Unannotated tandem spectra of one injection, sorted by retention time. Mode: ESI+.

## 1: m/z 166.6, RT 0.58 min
peak_mz,Relative
104.8,123
105.7,158
106.6,177
120.9,172
122.8,101
135.7,103
138.8,301
148.9,999

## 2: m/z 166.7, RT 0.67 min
peak_mz,Relative
105.6,65
120.9,397
124.7,76
138.9,122
149.0,999
150.0,67
166.6,135

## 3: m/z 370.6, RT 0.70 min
peak_mz,Relative
258.7,123
284.7,105
288.8,80
354.8,999

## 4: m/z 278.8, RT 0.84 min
peak_mz,Relative
148.9,699
166.6,836
200.9,113
204.4,999
246.7,49

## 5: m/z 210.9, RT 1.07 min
peak_mz,Relative
85.9,54
148.8,364
154.9,101
166.8,999
182.8,286
192.4,43
193.0,90
210.6,43

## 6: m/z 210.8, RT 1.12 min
peak_mz,Relative
85.8,57
94.9,52
138.6,73
148.9,305
149.8,202
152.3,82
154.1,46
164.6,68
166.8,999
168.6,65
182.8,738
192.7,192
211.1,259

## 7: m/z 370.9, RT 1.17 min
peak_mz,Relative
146.1,80
258.8,108
284.7,107
354.7,999

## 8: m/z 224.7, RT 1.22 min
peak_mz,Relative
94.8,66
122.7,88
162.7,105
176.8,40
180.8,999
197.0,164

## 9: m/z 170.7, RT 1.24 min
peak_mz,Relative
56.7,540
82.8,262
94.8,189
107.1,320
110.6,179
124.0,61
128.0,81
134.8,311
142.3,192
152.0,358
152.7,999

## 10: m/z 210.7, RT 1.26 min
peak_mz,Relative
69.9,129
85.6,159
120.6,48
135.8,48
146.8,67
148.9,709
150.0,178
164.9,114
166.8,999
167.7,66
182.8,458
192.8,344
211.0,132

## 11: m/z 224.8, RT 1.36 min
peak_mz,Relative
85.9,175
95.9,142
98.3,54
118.9,51
128.9,71
139.7,53
181.0,999
183.0,52
196.4,54
197.1,157
198.7,80
206.6,337
209.1,42
224.9,195

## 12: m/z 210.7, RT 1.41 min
peak_mz,Relative
70.7,81
105.1,135
108.4,210
148.8,999
150.4,307
164.5,47
166.3,295
167.0,646
168.8,265
182.8,468
192.8,333
210.6,81

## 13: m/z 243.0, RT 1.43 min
peak_mz,Relative
165.2,102
168.6,32
188.9,31
213.8,34
224.8,139
228.6,34
242.9,999

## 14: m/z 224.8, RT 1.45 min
peak_mz,Relative
106.9,71
115.3,42
122.6,57
128.8,57
138.8,56
139.8,95
140.8,65
179.2,62
180.2,156
180.9,999
181.6,46
182.9,71
196.7,309
198.7,68
205.6,93
206.9,283
209.6,77
224.9,44

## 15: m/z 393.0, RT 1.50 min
peak_mz,Relative
148.9,999
149.9,709
150.6,67
166.7,344
167.7,228
260.2,117
261.0,61
261.6,200
278.7,315
279.8,688
280.7,114

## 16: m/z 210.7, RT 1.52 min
peak_mz,Relative
82.8,145
96.5,77
112.4,75
135.1,143
146.9,56
148.8,427
150.6,183
154.9,106
166.8,999
182.8,171
192.6,125
194.0,61
210.8,54

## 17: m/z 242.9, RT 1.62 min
peak_mz,Relative
160.7,46
164.9,234
166.1,50
180.0,47
187.1,24
200.8,18
224.7,154
228.5,166
242.9,999

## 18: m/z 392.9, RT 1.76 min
peak_mz,Relative
149.0,999
149.9,460
166.7,485
167.7,277
260.1,69
260.9,63
261.6,120
278.7,398
279.7,638

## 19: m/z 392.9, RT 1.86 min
peak_mz,Relative
148.9,999
150.0,409
151.1,53
166.7,389
167.7,242
260.4,113
261.4,155
278.7,296
279.7,713
280.8,60

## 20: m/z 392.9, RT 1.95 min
peak_mz,Relative
113.5,44
148.9,999
149.9,599
150.9,85
166.7,509
167.6,307
260.8,113
261.5,246
278.0,68
278.7,399
279.7,906
280.7,47

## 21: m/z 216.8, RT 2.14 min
peak_mz,Relative
104.9,155
128.8,177
142.7,135
144.8,213
146.7,199
156.5,212
159.1,294
170.6,270
172.1,325
173.9,210
175.0,219
180.6,290
188.0,131
188.7,441
198.0,972
198.8,999
199.8,232
201.6,143
202.6,154
206.8,363
207.9,136
216.9,914

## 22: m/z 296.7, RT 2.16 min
peak_mz,Relative
129.6,156
216.9,200
238.6,152
242.5,333
250.9,440
254.6,538
264.5,216
266.8,321
268.8,489
269.8,175
271.7,332
275.9,189
276.5,164
277.9,338
278.8,576
281.6,520
282.5,650
285.5,301
286.4,193
287.4,271
291.3,281
296.7,999

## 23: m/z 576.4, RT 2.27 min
peak_mz,Relative
296.3,326
376.7,267
388.8,300
433.8,293
448.2,277
473.9,301
475.8,379
483.6,267
495.6,304
504.3,502
505.4,320
513.1,398
517.1,273
523.1,999
530.9,363
542.4,347
544.2,270
548.0,561
552.7,321
559.0,793
574.5,362
576.4,278

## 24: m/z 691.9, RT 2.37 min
peak_mz,Relative
275.5,352
301.1,208
412.1,197
548.0,999
561.8,236
566.3,199
574.1,569
577.1,62
586.7,813
618.0,297
644.7,109
658.6,307

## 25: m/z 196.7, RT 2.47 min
peak_mz,Relative
69.8,57
71.6,47
106.7,44
112.7,55
123.9,54
140.7,86
150.8,50
151.8,66
163.7,675
164.7,475
166.1,63
168.2,81
168.9,999
178.1,61
178.8,66
180.0,140
181.1,268
181.7,160
182.5,454
197.0,490

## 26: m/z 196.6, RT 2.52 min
peak_mz,Relative
69.7,96
123.1,48
140.8,91
152.5,63
162.9,48
163.6,999
164.7,381
168.9,707
178.8,59
179.7,72
181.3,507
182.5,223
196.9,378

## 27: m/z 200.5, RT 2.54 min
peak_mz,Relative
82.6,170
109.2,224
110.9,130
128.0,87
130.2,108
142.8,220
154.7,335
158.7,587
166.4,653
167.6,535
168.7,252
171.5,129
172.9,368
182.0,551
182.7,891
183.7,75
185.5,610
186.3,999
200.3,318

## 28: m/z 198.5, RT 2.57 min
peak_mz,Relative
85.8,180
104.7,93
112.8,120
134.9,272
135.9,103
137.1,149
152.8,160
153.7,181
154.9,98
162.2,248
165.0,216
165.7,180
166.6,999
168.9,148
169.9,248
170.9,539
179.3,407
180.8,855
182.5,180
183.6,567
184.4,349
198.7,391

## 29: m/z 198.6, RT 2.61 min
peak_mz,Relative
85.7,67
112.8,47
128.8,66
140.9,49
162.9,80
165.6,152
166.6,999
168.4,41
170.9,70
180.7,296
183.2,64
184.3,737
198.8,116

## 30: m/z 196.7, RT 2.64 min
peak_mz,Relative
69.7,131
113.1,94
123.8,47
136.8,45
141.0,49
152.9,51
163.6,999
164.7,655
168.9,975
178.1,69
178.7,138
180.0,220
181.4,830
182.5,522
196.9,474

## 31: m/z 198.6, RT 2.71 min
peak_mz,Relative
70.9,42
85.7,157
113.8,66
128.0,61
137.3,65
138.8,42
161.9,71
162.8,67
165.9,333
166.7,999
169.6,158
170.9,50
179.9,44
181.2,263
182.2,99
183.1,170
184.4,835
193.0,64
198.6,142

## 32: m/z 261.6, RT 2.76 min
peak_mz,Relative
115.4,98
135.8,139
147.6,147
154.7,108
200.8,116
201.7,77
202.8,478
214.6,362
223.2,109
225.5,322
228.4,460
232.6,297
233.2,93
234.1,220
238.4,220
240.6,120
243.0,125
244.1,999
245.7,266
246.8,199
252.3,234
259.0,437

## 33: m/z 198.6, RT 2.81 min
peak_mz,Relative
85.9,43
95.5,68
110.7,121
113.9,101
120.6,111
130.6,80
141.1,61
156.1,80
156.8,63
162.6,141
165.5,301
166.6,999
170.0,58
179.7,190
180.7,132
182.0,74
183.0,93
184.5,487
196.1,122

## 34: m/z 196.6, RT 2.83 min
peak_mz,Relative
69.8,68
140.8,75
163.6,999
164.7,422
168.1,114
168.9,941
177.9,62
178.7,167
179.8,155
180.9,154
181.5,767
182.4,153
195.1,96
196.9,434

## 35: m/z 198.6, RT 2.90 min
peak_mz,Relative
85.5,52
96.6,128
106.7,110
112.7,74
124.6,195
137.8,70
150.4,72
153.0,44
155.5,54
162.8,154
165.6,53
166.6,999
169.8,157
179.9,106
180.8,294
181.9,115
183.3,239
184.4,707
198.7,119

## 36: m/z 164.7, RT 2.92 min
peak_mz,Relative
105.3,44
119.9,167
120.7,999
131.7,460
132.8,249
133.6,627
134.8,139
136.7,299
138.7,118
146.5,82
149.6,614
150.5,564
165.1,65

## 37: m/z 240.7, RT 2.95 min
peak_mz,Relative
95.0,162
138.8,92
145.7,140
148.7,102
162.6,103
163.5,326
178.8,162
180.9,112
182.2,109
183.0,137
188.0,165
192.6,229
194.6,999
195.8,183
212.4,314
213.1,95
214.8,300
221.3,152
222.5,394
223.8,321
235.8,113
240.5,230

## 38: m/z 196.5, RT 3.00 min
peak_mz,Relative
69.8,101
140.8,67
163.6,999
164.7,137
168.8,465
177.6,48
178.8,86
179.8,71
180.9,185
181.5,749
182.5,101
196.9,123

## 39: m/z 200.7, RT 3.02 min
peak_mz,Relative
106.8,112
107.8,124
124.0,222
131.1,84
135.8,69
139.7,304
140.7,212
144.8,91
146.8,279
153.8,325
154.8,64
155.4,185
168.6,907
171.9,132
182.0,761
182.8,999
183.7,216
185.6,48
186.4,481
189.2,197
189.9,154
201.1,727

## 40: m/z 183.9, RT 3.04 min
peak_mz,Relative
126.7,140
154.7,999
155.7,44

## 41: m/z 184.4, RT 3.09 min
peak_mz,Relative
69.8,242
94.8,97
123.9,149
124.9,41
127.2,116
127.8,155
139.9,94
140.7,297
141.8,92
154.6,439
155.7,999
156.7,417
161.4,165
166.6,322
169.9,54

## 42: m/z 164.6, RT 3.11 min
peak_mz,Relative
71.6,73
104.4,115
106.0,45
106.7,102
108.7,67
117.6,155
118.6,107
120.0,46
120.7,740
130.2,71
131.6,289
132.8,400
133.6,467
136.6,138
138.7,149
146.7,249
149.5,999
150.4,337

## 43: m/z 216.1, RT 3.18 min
peak_mz,Relative
84.8,117
99.7,108
154.3,41
157.6,44
158.6,136
169.4,108
170.7,70
179.7,47
183.8,110
186.9,107
187.6,81
198.8,999
216.4,217

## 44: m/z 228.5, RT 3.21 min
peak_mz,Relative
144.9,45
168.8,78
181.7,191
182.7,312
194.9,62
195.6,59
197.9,47
200.7,41
205.1,149
209.2,102
210.0,80
210.8,999

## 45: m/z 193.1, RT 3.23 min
peak_mz,Relative
104.9,50
116.5,142
123.6,59
134.9,60
149.9,100
151.1,45
160.6,113
161.5,151
163.9,156
164.7,106
174.6,105
175.7,94
178.4,86
179.4,999
182.3,74
190.7,175
192.9,136

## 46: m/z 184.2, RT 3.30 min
peak_mz,Relative
85.9,589
96.8,75
98.9,41
106.8,73
125.2,66
128.3,66
137.8,72
140.2,200
140.8,351
143.0,100
151.9,222
153.0,63
154.8,945
155.6,999
156.6,650
161.4,113
165.8,95
166.8,915
169.7,841
170.4,125
180.5,75

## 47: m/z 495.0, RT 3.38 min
peak_mz,Relative
254.5,42
270.8,183
288.1,51
376.9,91
380.9,79
383.5,45
396.6,324
397.9,61
399.2,999
400.2,238
413.5,147
414.5,93
420.7,56

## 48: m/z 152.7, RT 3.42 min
peak_mz,Relative
45.8,56
76.2,83
82.9,249
87.4,103
94.7,131
106.7,95
120.6,47
124.9,78
134.0,260
134.8,999
138.4,78
152.7,439

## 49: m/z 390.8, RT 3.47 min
peak_mz,Relative
148.9,999
166.7,457
259.8,46
260.5,164
278.6,693

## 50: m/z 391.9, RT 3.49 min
peak_mz,Relative
148.9,999
166.7,463
260.4,217
277.8,44
278.7,773
279.6,43

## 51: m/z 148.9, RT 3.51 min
peak_mz,Relative
85.7,51
101.6,43
104.8,222
107.0,48
112.6,51
115.8,258
116.6,746
120.7,135
123.6,47
125.4,55
129.6,344
130.8,170
134.4,999
138.6,64
148.8,403

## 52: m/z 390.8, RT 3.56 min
peak_mz,Relative
148.9,999
166.7,466
260.3,169
278.7,743

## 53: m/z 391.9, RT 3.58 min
peak_mz,Relative
148.9,999
166.7,596
260.4,234
278.7,890

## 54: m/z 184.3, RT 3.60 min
peak_mz,Relative
84.7,88
85.8,85
122.7,64
126.1,74
126.8,123
139.6,281
148.3,45
152.7,78
154.6,241
155.7,999
156.8,214
165.9,67
166.7,148
167.7,166
169.6,147

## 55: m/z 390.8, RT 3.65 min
peak_mz,Relative
148.9,999
166.6,427
260.5,123
278.1,71
278.7,526

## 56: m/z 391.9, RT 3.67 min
peak_mz,Relative
148.9,999
166.7,532
259.6,74
260.5,222
278.7,733

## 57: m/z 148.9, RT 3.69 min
peak_mz,Relative
85.9,208
102.6,104
115.6,106
116.6,948
120.1,105
120.8,157
129.8,125
130.5,425
131.3,47
133.3,107
134.5,999
138.4,62
149.0,183

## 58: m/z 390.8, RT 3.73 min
peak_mz,Relative
148.9,999
166.7,566
260.3,170
278.7,773

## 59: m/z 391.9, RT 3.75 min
peak_mz,Relative
149.0,999
166.7,573
260.3,210
278.1,54
278.7,750

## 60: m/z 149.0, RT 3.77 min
peak_mz,Relative
68.7,48
84.7,115
86.1,49
100.4,90
101.6,140
104.8,70
105.6,90
115.1,169
115.9,168
116.6,999
120.8,328
122.1,44
129.7,402
130.9,259
131.8,180
134.4,585
138.5,115
148.8,388

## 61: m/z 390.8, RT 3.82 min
peak_mz,Relative
148.9,999
166.7,526
260.2,199
278.6,717

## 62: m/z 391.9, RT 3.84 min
peak_mz,Relative
148.9,999
166.7,469
260.4,247
278.7,740

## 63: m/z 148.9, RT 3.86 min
peak_mz,Relative
87.9,160
92.8,68
102.8,75
104.9,46
113.9,69
116.6,845
120.9,46
130.0,381
132.9,52
134.4,999
148.6,167

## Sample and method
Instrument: LCQ Advantage
Run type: medium control
Treatment: taurolithocholic acid (TLCA)
Project: Biofilm inhibitor taurolithocholic acid alters colony morphology, specialized metabolism, and virulence of Pseudomonas aeruginosa
MassIVE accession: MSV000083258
